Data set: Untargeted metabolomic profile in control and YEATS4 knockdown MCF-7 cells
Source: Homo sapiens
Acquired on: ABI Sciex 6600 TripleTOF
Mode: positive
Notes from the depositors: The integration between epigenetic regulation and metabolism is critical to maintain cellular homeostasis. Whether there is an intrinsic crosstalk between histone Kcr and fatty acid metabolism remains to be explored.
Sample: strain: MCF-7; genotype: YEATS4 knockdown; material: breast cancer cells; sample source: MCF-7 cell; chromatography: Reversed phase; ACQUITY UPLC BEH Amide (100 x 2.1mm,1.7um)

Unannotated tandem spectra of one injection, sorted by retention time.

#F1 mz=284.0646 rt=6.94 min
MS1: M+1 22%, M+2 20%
mz,intensity
70.0676,14
71.0142,14
73.0298,14
80.0535,14
85.0312,14
100.0216,14
123.0542,14
126.0546,21
136.0649,100
207.1161,21

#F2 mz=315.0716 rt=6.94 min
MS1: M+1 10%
mz,intensity
70.0688,25
75.0577,5
84.0840,5
96.0463,11
97.0308,100
103.0506,5
114.0597,8
129.1183,5
137.1095,5
171.1204,5

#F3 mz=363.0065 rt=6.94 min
mz,intensity
60.0455,18
70.0664,9
115.0931,14
136.0665,100
136.9384,26
227.1167,18
230.0723,18
247.1037,18
262.1610,34
276.1761,18

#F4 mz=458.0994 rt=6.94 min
mz,intensity
97.0308,13
134.0511,12
180.0944,100
247.1015,2

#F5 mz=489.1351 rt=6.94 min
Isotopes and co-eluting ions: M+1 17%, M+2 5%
mz,intensity
184.0806,35
226.0885,5
264.0508,100
280.1043,3
360.0748,36
378.0846,13
489.1333,5

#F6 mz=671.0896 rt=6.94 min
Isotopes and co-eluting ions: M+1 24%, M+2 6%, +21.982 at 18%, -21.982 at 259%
mz,intensity
184.0786,21
226.0949,3
235.0143,2
264.0485,65
280.1043,3
347.0397,100
348.0772,3
360.0721,23
378.0819,11
489.1426,4

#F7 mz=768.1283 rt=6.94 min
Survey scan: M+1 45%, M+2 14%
mz,intensity
136.0665,62
159.0620,12
261.1335,39
341.1118,12
347.0423,40
428.0635,12
532.0324,33
628.0554,43
646.0710,100
768.1215,39

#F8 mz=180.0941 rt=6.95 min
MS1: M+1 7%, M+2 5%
mz,intensity
68.0542,23
93.0483,23
94.0432,23
107.0316,100
110.0757,35
135.0717,94
138.0723,29
149.0525,32
163.0678,51
165.0750,35

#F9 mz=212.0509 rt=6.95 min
mz,intensity
43.0303,15
44.0503,100
87.0570,7
90.0564,48
114.0687,19
122.9997,28
123.9852,44

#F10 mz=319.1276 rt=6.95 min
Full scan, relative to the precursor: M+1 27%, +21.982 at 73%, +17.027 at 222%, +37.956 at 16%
mz,intensity
44.0503,10
84.0466,91
90.0564,16
102.0572,100
114.0702,16
123.0044,21
123.9836,16
130.0542,70
144.0711,39
148.0624,38

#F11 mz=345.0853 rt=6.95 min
mz,intensity
97.0309,100
98.9842,8
112.0440,10
113.0384,5
136.0666,52
148.0659,9
173.0987,6
219.1086,6
230.0766,21
247.1015,22

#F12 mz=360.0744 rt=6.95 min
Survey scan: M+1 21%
mz,intensity
70.0664,27
84.0814,20
85.0312,14
86.1024,20
110.0757,14
136.0666,34
166.0677,20
184.0787,100
219.1107,14
227.0807,14

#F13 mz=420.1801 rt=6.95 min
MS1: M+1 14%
mz,intensity
60.0858,5
70.0688,3
71.0889,3
84.0866,3
86.0998,3
97.0336,12
104.1076,77
125.0044,5
184.0806,6
258.1195,100

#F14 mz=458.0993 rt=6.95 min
mz,intensity
97.0295,12
116.0404,3
134.0512,7
180.0944,100
212.0559,2
247.1037,4
258.1240,4

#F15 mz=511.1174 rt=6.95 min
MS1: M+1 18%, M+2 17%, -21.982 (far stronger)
mz,intensity
86.0972,40
134.0349,27
206.0637,64
226.9558,100
328.0434,54
340.9950,26
382.0547,21
400.0623,30
452.0473,76
511.1230,76

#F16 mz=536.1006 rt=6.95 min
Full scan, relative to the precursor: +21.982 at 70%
mz,intensity
90.0577,5
114.0672,5
147.0706,5
212.0518,100
226.9537,5
281.0625,45
332.1543,5
333.1590,11
415.0591,7
511.1135,10

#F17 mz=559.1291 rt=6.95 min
mz,intensity
136.0649,36
180.0982,3
212.0539,3
281.0649,2
348.0825,100

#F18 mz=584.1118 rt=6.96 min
mz,intensity
97.0309,100
113.0369,2
177.0072,3
209.0643,3
227.0744,6
274.9794,15
292.9953,10
307.0424,10
348.0825,7
405.0306,50

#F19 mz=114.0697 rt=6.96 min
mz,intensity
43.0580,29
44.0513,100
49.0145,29
50.0630,29
52.0076,29
54.9112,29
89.9817,33
95.9196,33
101.1266,33
105.0475,33

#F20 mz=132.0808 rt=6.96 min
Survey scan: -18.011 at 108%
mz,intensity
41.0404,30
43.0552,15
44.0513,100
45.0342,2
49.0785,2
62.9315,12
68.0507,36
69.0712,10
86.0620,15
90.0604,5

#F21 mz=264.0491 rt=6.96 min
mz,intensity
56.0522,60
84.0428,40
86.1011,40
88.0288,40
97.0378,40
112.0559,100
134.0300,60
160.0490,60
184.0825,60
242.9241,80

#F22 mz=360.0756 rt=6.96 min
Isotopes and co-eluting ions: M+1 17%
mz,intensity
70.0676,13
84.0466,48
86.0985,9
88.0420,100
102.0615,42
130.0526,74
136.0453,13
148.0676,36
158.0480,13
184.0863,24

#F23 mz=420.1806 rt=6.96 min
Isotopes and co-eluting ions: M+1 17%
mz,intensity
86.0985,3
97.0295,13
104.1090,81
116.0737,5
184.0768,3
258.1195,100
420.1855,19

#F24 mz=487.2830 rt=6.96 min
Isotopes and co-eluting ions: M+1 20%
mz,intensity
70.0688,2
237.1434,2
258.1285,2
326.1955,3
386.0288,1
398.2289,1
416.2481,8
452.2415,1
470.2598,4
487.2858,100

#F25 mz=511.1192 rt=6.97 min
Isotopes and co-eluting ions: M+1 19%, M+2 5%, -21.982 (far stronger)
mz,intensity
86.0959,38
206.0576,75
226.0886,19
226.9558,83
328.0459,52
340.9898,31
400.0736,21
452.0503,70
487.2827,100
511.1135,91

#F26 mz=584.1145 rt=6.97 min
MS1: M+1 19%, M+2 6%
mz,intensity
97.0309,100
227.0765,4
274.9817,15
292.9929,10
307.0399,10
405.0249,47

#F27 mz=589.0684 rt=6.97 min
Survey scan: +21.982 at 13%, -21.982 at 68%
mz,intensity
97.0322,18
200.9454,3
249.0539,6
296.9634,4
307.0448,4
314.9782,3
329.0317,5
347.0371,4
405.0334,11
427.0088,100

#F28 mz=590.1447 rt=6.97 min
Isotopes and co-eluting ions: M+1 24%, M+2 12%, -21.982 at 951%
mz,intensity
314.9732,7
329.0317,7
427.0146,64
428.0084,47
443.0892,25
461.1040,26
515.1023,7
554.1284,7
572.1234,46
590.1396,100

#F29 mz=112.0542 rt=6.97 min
mz,intensity
40.0187,6
43.0183,6
47.0654,6
53.0025,6
55.0372,6
67.0377,6
68.0159,12
94.0418,12
95.0270,100
112.0573,12

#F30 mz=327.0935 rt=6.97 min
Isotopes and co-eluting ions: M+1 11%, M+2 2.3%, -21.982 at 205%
mz,intensity
84.0478,52
88.0419,69
97.0308,30
98.9869,54
102.0571,42
130.0525,89
148.0640,43
170.0484,22
198.0413,100
327.0918,33

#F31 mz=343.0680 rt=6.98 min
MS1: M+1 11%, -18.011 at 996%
mz,intensity
60.0563,3
69.0350,3
70.0664,3
72.0828,52
97.0308,100
98.0342,79
113.0413,5
228.0749,4
246.1281,4
327.0893,4

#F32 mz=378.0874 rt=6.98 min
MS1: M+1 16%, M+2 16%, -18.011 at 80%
mz,intensity
72.0852,4
86.0985,4
97.0308,8
98.0370,10
123.0588,4
135.0846,4
166.0821,6
179.1149,6
184.0785,100
264.0506,52

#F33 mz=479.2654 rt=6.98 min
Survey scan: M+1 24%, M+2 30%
mz,intensity
70.0664,3
126.0561,4
175.1255,4
204.0952,4
259.1499,8
276.1760,62
307.1332,4
359.2217,6
461.2455,4
479.2713,100

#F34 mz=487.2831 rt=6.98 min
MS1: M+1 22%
mz,intensity
70.0687,3
212.1479,1
226.1264,1
237.1454,2
294.1677,1
326.1952,7
398.2370,2
416.2449,10
470.2625,4
487.2823,100

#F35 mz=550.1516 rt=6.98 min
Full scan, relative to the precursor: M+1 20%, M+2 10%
mz,intensity
177.0369,100
231.0517,46
243.0554,26
245.0731,19
271.0293,16
306.0898,16
421.1018,55
475.1176,25
487.2916,22
550.1487,24

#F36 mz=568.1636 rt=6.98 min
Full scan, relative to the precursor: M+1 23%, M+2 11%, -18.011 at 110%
mz,intensity
177.0388,100
211.0766,8
231.0517,33
243.0532,22
245.0687,9
271.0316,6
306.0825,18
421.1018,94
475.1115,30
550.1487,61

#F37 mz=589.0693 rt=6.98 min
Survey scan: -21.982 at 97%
mz,intensity
177.0369,6
200.9413,4
249.0581,4
296.9680,5
329.0263,5
347.0369,4
421.1018,8
427.0114,100
550.1520,6
568.2134,3

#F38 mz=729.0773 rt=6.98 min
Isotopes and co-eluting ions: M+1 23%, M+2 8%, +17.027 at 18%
mz,intensity
97.0308,100
213.0228,7
274.9815,12
292.9878,10
296.9608,6
307.0520,9
325.0565,48
405.0218,83
427.0114,31
729.0767,7

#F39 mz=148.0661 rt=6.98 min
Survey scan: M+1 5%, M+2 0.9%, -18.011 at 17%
mz,intensity
41.0395,6
42.0431,3
56.0500,29
57.0572,4
74.0082,3
84.0478,100
85.0519,24
102.0571,4
106.9079,3
131.0593,3

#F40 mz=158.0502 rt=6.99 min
mz,intensity
41.0377,33
43.0183,33
44.0531,33
56.0500,67
72.0828,100
82.0589,67
83.0613,100
84.0504,67
85.0506,67
110.0756,100

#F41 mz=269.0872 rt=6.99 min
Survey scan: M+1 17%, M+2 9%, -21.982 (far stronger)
mz,intensity
57.0519,50
93.0441,50
104.9682,50
106.0523,50
110.0741,100
136.0091,50
137.0699,100
149.0730,50
150.1577,50
223.9844,100

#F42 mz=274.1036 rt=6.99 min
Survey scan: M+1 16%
mz,intensity
60.0509,19
62.0006,19
70.0675,19
84.0491,29
98.1010,39
99.0568,39
121.0297,100
145.0696,29
150.0578,29
151.0424,29

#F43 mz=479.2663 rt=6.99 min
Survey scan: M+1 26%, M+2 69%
mz,intensity
121.0327,4
126.0561,4
175.1217,5
186.0784,4
232.1467,5
258.1758,4
259.1477,8
276.1806,66
359.2217,5
479.2651,100

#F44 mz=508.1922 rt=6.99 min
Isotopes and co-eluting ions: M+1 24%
mz,intensity
70.0675,8
84.0440,8
156.0682,50
173.0986,100
233.0684,19
308.1044,15
344.1056,12
361.1340,20
379.1454,12
508.1942,15

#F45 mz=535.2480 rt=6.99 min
mz,intensity
70.0652,14
112.0528,17
126.0561,4
173.0968,7
186.0880,9
199.1206,7
204.0892,7
227.1039,32
332.1591,100
535.2526,11

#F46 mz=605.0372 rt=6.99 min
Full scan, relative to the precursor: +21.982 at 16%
mz,intensity
138.0622,8
180.0886,69
186.0822,14
204.0892,28
312.9310,11
332.1617,11
362.9979,20
378.9675,22
442.9824,100
605.0352,14

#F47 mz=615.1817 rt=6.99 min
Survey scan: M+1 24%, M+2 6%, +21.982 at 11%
mz,intensity
112.0543,100
324.0691,46

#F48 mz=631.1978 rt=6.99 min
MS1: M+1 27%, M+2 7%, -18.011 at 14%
mz,intensity
112.0543,18
124.0414,2
170.0502,2
180.0282,2
296.9656,2
324.0716,22
327.0943,100
387.1642,2
426.9997,4
615.2759,2

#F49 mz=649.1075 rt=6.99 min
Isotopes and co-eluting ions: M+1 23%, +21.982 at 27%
mz,intensity
97.0294,100
112.0558,9
195.0053,9
213.0269,25
227.0827,9
325.0540,83
327.0969,22
348.0849,17
427.0143,13
589.0403,9

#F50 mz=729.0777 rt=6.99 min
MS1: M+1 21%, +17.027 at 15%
mz,intensity
97.0280,68
112.0528,4
213.0187,13
227.0721,6
274.9815,15
292.9926,8
307.0471,13
325.0616,40
405.0274,100
557.0032,6

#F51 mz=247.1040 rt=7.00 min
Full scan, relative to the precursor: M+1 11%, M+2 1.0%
mz,intensity
84.0466,4
119.0419,3
136.0681,100
148.0658,7
230.0744,2

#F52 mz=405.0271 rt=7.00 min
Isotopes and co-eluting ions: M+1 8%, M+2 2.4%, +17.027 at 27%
mz,intensity
69.0373,3
97.0308,100
113.0368,4
136.0698,11

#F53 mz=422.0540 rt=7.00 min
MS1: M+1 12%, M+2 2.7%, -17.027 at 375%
mz,intensity
97.0308,100
113.0368,2
227.0764,3

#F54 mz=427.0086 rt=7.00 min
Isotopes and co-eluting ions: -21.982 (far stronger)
mz,intensity
70.0640,7
97.0322,100
98.0384,5
136.0632,70
137.0667,25
184.0652,10
200.9374,33
227.0743,7
249.0626,7
347.0370,21

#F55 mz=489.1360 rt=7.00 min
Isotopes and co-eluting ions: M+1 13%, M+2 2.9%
mz,intensity
184.0805,25
226.0885,5
264.0484,100
280.1066,3
360.0720,32
378.0872,10

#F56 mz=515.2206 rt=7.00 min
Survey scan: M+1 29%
mz,intensity
180.0943,100
184.0786,12
264.0484,29
360.0720,11
378.0872,8
489.1300,3

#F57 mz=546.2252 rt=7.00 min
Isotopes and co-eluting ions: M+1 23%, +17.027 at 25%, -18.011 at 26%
mz,intensity
126.0593,12
138.0590,14
159.1186,6
163.0641,9
180.0943,41
186.0861,9
204.0933,100
222.1164,14
264.1169,9
384.1670,12

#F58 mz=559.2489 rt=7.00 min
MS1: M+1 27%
mz,intensity
136.0632,13
149.0542,3
168.0713,3
180.0943,100
204.0872,3
259.0980,3
348.0850,27

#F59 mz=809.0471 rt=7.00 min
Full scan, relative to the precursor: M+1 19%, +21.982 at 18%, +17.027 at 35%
mz,intensity
86.0828,16
97.0308,32
180.0962,63
292.9927,47
324.0717,32
348.0823,47
405.0219,100
484.9894,63
501.0532,32
809.0392,47

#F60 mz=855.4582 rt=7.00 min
mz,intensity
69.9817,50
184.0805,50
232.8432,50
239.7648,50
479.2837,100
616.3083,100
733.8774,100
736.3923,100
809.4670,100
809.8188,100

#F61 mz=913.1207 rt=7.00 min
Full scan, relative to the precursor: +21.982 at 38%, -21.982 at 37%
mz,intensity
65.9627,3
70.0640,3
187.1151,3
427.0144,100
509.0850,6
589.0643,73
612.0488,9
671.0957,6
751.0596,37
855.4483,24

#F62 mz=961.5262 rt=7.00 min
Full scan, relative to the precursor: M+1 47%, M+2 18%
mz,intensity
65.9296,2
177.9619,1
205.0984,1
427.0202,2
589.0745,2
671.0993,2
718.3585,2
751.0635,3
915.9857,2
961.5175,100

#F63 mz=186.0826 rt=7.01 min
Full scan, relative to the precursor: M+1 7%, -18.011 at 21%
mz,intensity
60.0553,22
69.0362,22
73.0298,22
81.0347,32
84.0504,22
96.0463,100
97.0363,22
98.0621,54
126.0609,32
144.0727,32

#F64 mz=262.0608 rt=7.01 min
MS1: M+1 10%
mz,intensity
60.0825,5
70.0652,7
71.0722,7
84.0492,5
86.0972,47
130.0558,5
133.0636,5
158.9538,11
184.9739,100
202.9865,11

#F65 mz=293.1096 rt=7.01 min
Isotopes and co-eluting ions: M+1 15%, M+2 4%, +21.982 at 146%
mz,intensity
42.0358,2
56.0500,5
74.0602,13
86.0633,8
88.0393,22
102.0557,5
104.0717,3
114.0581,21
132.0685,100
160.0649,49

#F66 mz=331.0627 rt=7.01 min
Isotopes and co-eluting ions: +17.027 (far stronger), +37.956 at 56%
mz,intensity
56.9692,25
70.0676,38
84.0453,25
98.9870,100
123.0573,25
129.1071,25
132.0668,73
136.0649,38
160.0631,38
207.0472,50

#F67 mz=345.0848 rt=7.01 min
mz,intensity
98.9883,6
112.0424,25
136.0649,100
148.0624,6
176.0641,11
190.0757,7
218.0758,7
219.1085,21
230.0744,30
247.0970,34

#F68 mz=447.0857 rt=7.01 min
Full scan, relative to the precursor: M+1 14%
mz,intensity
97.0280,4
112.0543,100
324.0692,4

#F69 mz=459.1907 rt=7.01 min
mz,intensity
70.0676,10
84.0492,10
97.0294,10
102.0571,16
112.0543,100
117.0447,10
130.0558,16
134.0495,10
148.0726,10
183.0827,16

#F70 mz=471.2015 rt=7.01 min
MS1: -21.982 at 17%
mz,intensity
116.0752,36
130.0509,71
147.0756,71
199.1127,36
208.0656,71
209.0764,36
225.0943,100
226.0800,36
227.1145,53
273.1180,71

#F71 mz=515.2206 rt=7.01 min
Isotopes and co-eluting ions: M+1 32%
mz,intensity
180.0943,100

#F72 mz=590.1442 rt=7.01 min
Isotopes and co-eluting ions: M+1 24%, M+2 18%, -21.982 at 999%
mz,intensity
180.0943,11
251.0761,3
299.0229,5
404.0636,3
427.0027,9
428.0110,12
443.0919,11
461.0947,19
572.1264,28
590.1426,100

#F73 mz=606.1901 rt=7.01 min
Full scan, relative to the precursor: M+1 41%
mz,intensity
204.0913,19
333.0768,32
355.0944,19
403.1997,93
443.9739,32
461.0887,32
477.1417,87
572.1230,40
588.0994,52
590.1392,100

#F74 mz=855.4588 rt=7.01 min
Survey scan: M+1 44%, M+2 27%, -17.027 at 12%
mz,intensity
68.9591,2
70.0676,2
281.8239,4
477.1478,7
588.1778,4
606.1109,9
607.3536,4
616.3223,4
736.3694,4
855.4525,100

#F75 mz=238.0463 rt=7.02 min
mz,intensity
55.0217,50
59.0500,50
74.9957,50
85.0145,50
102.9865,100
113.9997,50
121.0051,75
126.0595,100
132.0169,100
184.0121,75

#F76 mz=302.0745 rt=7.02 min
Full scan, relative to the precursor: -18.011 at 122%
mz,intensity
84.0467,18
96.0478,18
97.0309,18
98.0608,23
108.0460,29
126.0563,100
127.0412,18
138.0575,37
144.0728,55
168.0696,18

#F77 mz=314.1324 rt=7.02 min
mz,intensity
70.0653,20
76.8817,10
95.0600,10
97.0531,39
97.9328,10
98.0608,10
127.0602,10
136.0519,10
144.0694,20
182.0878,100

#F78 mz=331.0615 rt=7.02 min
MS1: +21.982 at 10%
mz,intensity
70.0665,51
98.9871,63
121.0159,31
123.0559,31
128.0014,31
181.0728,71
207.0495,98
225.0650,100
251.0385,41
269.0551,89

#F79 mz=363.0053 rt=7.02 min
mz,intensity
112.0455,6
136.0667,100
136.9336,12
148.0642,9
176.0643,9
229.0908,12
230.0768,12
247.1017,26
248.0880,12
346.0641,9

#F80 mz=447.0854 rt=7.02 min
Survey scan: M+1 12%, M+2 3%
mz,intensity
97.0295,3
112.0544,100
324.0695,5

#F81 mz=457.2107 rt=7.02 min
mz,intensity
70.0676,6
97.0309,8
102.0601,8
112.0515,100
116.0738,8
185.0984,8
213.0970,18
227.1126,14
324.0620,14
342.1380,14

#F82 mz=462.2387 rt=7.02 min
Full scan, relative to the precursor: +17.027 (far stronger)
mz,intensity
73.0503,43
102.0573,29
129.1056,57
147.1167,29
186.1342,29
224.9385,29
330.0932,29
333.1926,29
341.0316,100
429.1025,43

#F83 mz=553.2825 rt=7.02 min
mz,intensity
123.0574,50
177.0372,50
179.0305,50
213.1421,100
231.0456,50
310.1508,50
341.0316,75
399.2057,50
421.1889,50
553.2854,100

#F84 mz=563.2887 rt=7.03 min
mz,intensity
147.1133,12
168.0751,8
186.0825,8
204.0915,64
222.1083,39
248.1676,8
305.1910,8
384.1702,12
528.2114,16
563.2937,100

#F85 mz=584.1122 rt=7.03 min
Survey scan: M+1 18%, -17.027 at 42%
mz,intensity
97.0295,100
227.0724,12
274.9842,14
292.9906,15
307.0425,15
405.0280,68
563.2837,2

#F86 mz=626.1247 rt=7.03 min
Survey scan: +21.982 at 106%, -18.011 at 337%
mz,intensity
97.0323,89
136.0765,21
144.0678,21
186.0901,31
204.0955,100
205.0966,21
292.9955,41
307.0450,31
348.0801,31
405.0252,96

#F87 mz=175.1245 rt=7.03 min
mz,intensity
49.0371,3
56.0512,3
60.0586,10
70.0665,100
71.0498,7
72.0794,3
74.0240,7
88.0249,10
116.0723,7
130.1040,7

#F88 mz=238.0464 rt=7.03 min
mz,intensity
70.0700,21
73.0322,29
74.9909,21
86.0099,21
86.9942,29
99.0122,21
102.9879,100
114.0042,21
120.9989,98
156.0175,29

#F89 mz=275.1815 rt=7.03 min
mz,intensity
56.0522,18
76.0252,18
80.0523,18
83.0627,100
84.0441,89
128.0825,27
129.1024,61
130.0880,78
147.1201,36
157.1025,27

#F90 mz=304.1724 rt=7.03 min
mz,intensity
70.0665,23
84.0454,100
102.0573,17
116.0753,17
123.0621,17
154.0681,17
156.0737,17
158.0993,17
175.1220,29
185.0429,23

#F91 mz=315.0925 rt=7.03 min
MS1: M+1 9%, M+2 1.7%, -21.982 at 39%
mz,intensity
70.0653,3
97.0309,3
137.1063,2
138.0558,1
154.0158,2
156.0316,2
182.0480,23
239.0692,2
257.0843,16
315.0931,100

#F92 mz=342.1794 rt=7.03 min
mz,intensity
69.0351,3
70.0665,6
97.0309,100
113.0369,6
245.1174,4
315.0906,6

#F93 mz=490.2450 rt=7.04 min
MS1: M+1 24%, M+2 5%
mz,intensity
70.0676,3
97.0295,14
201.0970,3
241.1402,4
264.0464,6
273.1276,12
322.1673,3
357.2007,5
375.2129,12
490.2470,100

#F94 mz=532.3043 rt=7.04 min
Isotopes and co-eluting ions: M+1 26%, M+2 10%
mz,intensity
70.0641,6
129.1024,6
143.0255,9
144.0678,6
175.1183,6
184.0769,12
185.0831,6
375.2020,9
490.2502,54
532.3083,100

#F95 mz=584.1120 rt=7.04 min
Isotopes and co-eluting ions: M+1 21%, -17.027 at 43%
mz,intensity
97.0323,100
176.9979,4
227.0703,5
274.9795,10
292.9930,13
307.0425,10
405.0223,58

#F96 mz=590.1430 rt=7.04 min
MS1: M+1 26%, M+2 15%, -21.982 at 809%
mz,intensity
97.0309,9
274.9795,6
307.0425,5
405.0337,17
427.0032,8
428.0144,15
443.0865,11
461.0952,24
572.1338,38
590.1433,100

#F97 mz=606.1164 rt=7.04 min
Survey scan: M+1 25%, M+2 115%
mz,intensity
129.1088,8
202.0767,12
403.1973,59
427.0090,12
461.1013,12
477.1422,20
572.1271,20
588.1205,31
590.1331,33
606.1151,100

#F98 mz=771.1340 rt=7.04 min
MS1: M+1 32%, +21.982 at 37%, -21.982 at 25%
mz,intensity
74.0567,3
86.1038,3
112.0529,11
136.0634,3
324.0670,100
346.0458,6
403.2029,6
447.0832,17
606.1012,6
606.3434,6

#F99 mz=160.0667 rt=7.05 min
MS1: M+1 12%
mz,intensity
54.0348,33
55.0582,67
58.9971,67
68.0496,33
69.0106,33
70.0700,33
81.0475,33
88.0434,67
100.0836,100
114.0388,100

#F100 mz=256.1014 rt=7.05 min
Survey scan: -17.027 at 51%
mz,intensity
45.0371,100
54.0503,50
55.0081,50
60.0826,50
85.0106,50
88.8973,50
89.0710,100
129.1105,100
181.0672,100
239.1150,100

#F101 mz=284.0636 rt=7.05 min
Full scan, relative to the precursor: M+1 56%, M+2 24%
mz,intensity
84.0467,26
86.0986,26
108.0460,52
110.0728,100
122.0633,26
126.0580,65
135.0424,26
136.0667,39
150.0564,26
206.0337,39

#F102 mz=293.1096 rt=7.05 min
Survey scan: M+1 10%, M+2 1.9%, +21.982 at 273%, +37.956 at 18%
mz,intensity
56.0512,4
60.0456,2
74.0628,7
86.0595,14
88.0407,15
102.0559,6
104.0762,7
114.0583,17
132.0687,100
160.0652,53

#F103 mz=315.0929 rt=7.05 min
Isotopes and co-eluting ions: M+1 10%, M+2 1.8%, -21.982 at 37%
mz,intensity
70.0665,4
97.0323,3
132.0703,2
137.1081,3
154.0176,4
160.0687,3
182.0481,30
239.0715,10
257.0845,21
315.0933,100

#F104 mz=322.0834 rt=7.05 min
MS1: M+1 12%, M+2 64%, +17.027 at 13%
mz,intensity
56.0512,8
84.0493,8
109.0784,8
130.0512,16
153.0703,17
155.0869,83
156.0984,8
181.0653,100
256.1075,19
315.0958,21

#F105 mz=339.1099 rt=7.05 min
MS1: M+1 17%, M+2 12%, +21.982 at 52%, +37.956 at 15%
mz,intensity
109.0798,5
131.0483,8
153.0703,8
154.0770,5
155.0851,79
181.0691,100
182.0728,10
239.1020,4
256.1030,35
257.1161,6

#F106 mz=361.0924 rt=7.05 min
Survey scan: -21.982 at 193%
mz,intensity
123.0606,22
136.0700,22
152.0392,22
155.0851,63
167.0455,40
181.0615,100
182.0709,30
195.0783,30
278.0856,37
296.0974,48

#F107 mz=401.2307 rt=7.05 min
mz,intensity
70.0677,19
84.0802,10
97.0310,10
112.0917,14
157.1132,14
175.1221,46
272.1879,100
304.1242,14
383.2042,14
401.2302,53

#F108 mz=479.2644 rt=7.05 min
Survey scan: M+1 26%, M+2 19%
mz,intensity
186.0807,7
204.0997,7
232.1450,7
258.1672,7
259.1550,9
276.1835,54
307.1462,9
359.2064,7
364.1724,7
479.2630,100

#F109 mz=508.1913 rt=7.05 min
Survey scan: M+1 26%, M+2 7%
mz,intensity
84.0467,7
130.0560,7
156.0703,54
173.0990,100
179.0607,8
233.0624,37
308.1050,8
344.1063,17
361.1294,16
479.2661,10

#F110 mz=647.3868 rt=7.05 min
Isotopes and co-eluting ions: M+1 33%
mz,intensity
84.0815,5
129.1073,11
156.0721,5
173.0990,5
233.0688,5
244.1746,8
289.2908,5
329.2284,11
444.3005,41
647.3799,100

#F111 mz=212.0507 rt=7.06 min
mz,intensity
44.0532,75
45.0352,25
49.9468,25
68.0531,25
89.0630,25
90.0499,25
95.0381,25
98.0720,25
110.0419,25
123.9853,100

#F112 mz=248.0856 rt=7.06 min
mz,intensity
72.0830,38
84.0454,83
97.0296,51
98.9885,38
101.0320,51
102.0616,38
130.0544,38
136.0684,51
137.0702,100
138.0592,80

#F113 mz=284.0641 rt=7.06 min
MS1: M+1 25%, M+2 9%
mz,intensity
80.0536,14
89.0617,14
96.0464,14
108.0490,38
110.0743,28
126.0580,100
136.0667,21
152.0618,21
168.0679,21
206.0317,44

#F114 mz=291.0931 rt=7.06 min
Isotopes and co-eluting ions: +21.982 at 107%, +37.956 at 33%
mz,intensity
43.0202,3
59.0479,3
70.0312,8
74.0217,8
84.0841,3
88.0407,100
110.0743,3
116.0391,14
130.0544,21
134.0497,19

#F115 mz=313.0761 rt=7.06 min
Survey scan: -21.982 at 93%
mz,intensity
46.0519,33
56.9735,33
58.0746,33
71.0534,33
91.0595,67
130.0528,67
156.0317,100
177.1177,67
180.0305,67
198.0516,67

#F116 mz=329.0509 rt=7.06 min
mz,intensity
70.0665,29
98.9843,100
110.0773,9
115.0888,9
116.0754,13
127.0920,9
153.0668,13
175.1221,9
197.1113,28
214.1303,9

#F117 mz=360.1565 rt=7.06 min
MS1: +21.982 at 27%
mz,intensity
70.0665,100
81.0374,17
88.0394,17
98.9913,17
109.0314,42
116.0739,25
125.0784,17
130.0576,25
185.0966,53
245.1220,34

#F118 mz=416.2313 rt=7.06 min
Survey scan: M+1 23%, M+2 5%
mz,intensity
70.0677,24
129.1073,8
130.0896,7
147.1185,13
185.1004,22
204.1418,24
213.0971,8
252.1086,7
301.2025,100
416.2285,30
